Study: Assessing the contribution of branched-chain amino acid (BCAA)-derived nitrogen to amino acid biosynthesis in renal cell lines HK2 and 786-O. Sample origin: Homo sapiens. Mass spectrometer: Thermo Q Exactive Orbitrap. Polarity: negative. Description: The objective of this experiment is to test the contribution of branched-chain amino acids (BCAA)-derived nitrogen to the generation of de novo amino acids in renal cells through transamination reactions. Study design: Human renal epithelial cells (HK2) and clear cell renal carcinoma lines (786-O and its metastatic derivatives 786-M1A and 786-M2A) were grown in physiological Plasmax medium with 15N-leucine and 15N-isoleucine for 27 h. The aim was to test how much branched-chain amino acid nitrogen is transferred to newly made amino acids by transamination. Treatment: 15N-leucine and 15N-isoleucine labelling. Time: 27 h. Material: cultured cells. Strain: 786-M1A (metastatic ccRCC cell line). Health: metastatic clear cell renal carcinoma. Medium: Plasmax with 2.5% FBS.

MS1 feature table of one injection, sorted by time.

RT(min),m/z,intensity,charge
7.15,348.875,6.1e4,-
7.17,293.175,5.0e5,-
7.17,100.985,4.6e5,-
7.17,162.040,3.1e5,-
7.17,161.045,1.1e5,-
7.17,215.092,8.4e4,-
7.17,429.905,8.2e4,-
7.17,112.013,8.0e4,-
7.17,227.128,7.9e4,-
7.17,475.093,7.4e4,-
7.19,138.860,3.7e5,-
7.19,132.954,3.3e5,-
7.19,287.101,2.2e5,-
7.19,256.058,1.2e5,-
7.19,153.868,9.2e4,-
7.19,162.838,8.7e4,-
7.19,76.959,8.6e4,-
7.19,111.008,8.3e4,-
7.19,147.029,8.0e4,-
7.19,187.097,7.8e4,-
7.19,155.107,7.4e4,-
7.19,153.071,7.0e4,-
7.19,287.998,6.5e4,-
7.19,288.096,6.4e4,-
7.19,181.028,6.1e4,-
7.19,111.031,5.8e4,-
7.19,163.039,5.1e4,-
7.21,126.905,2.1e5,-
7.21,82.954,1.2e5,-
7.21,287.106,1.1e5,-
7.21,125.097,9.8e4,-
7.21,242.102,9.0e4,-
7.21,189.076,8.8e4,-
7.21,417.178,8.4e4,-
7.21,191.019,6.5e4,-
7.21,146.045,6.0e4,-
7.21,84.951,5.6e4,-
7.21,399.129,5.6e4,-
7.21,138.890,5.4e4,-
7.21,244.118,5.1e4,-
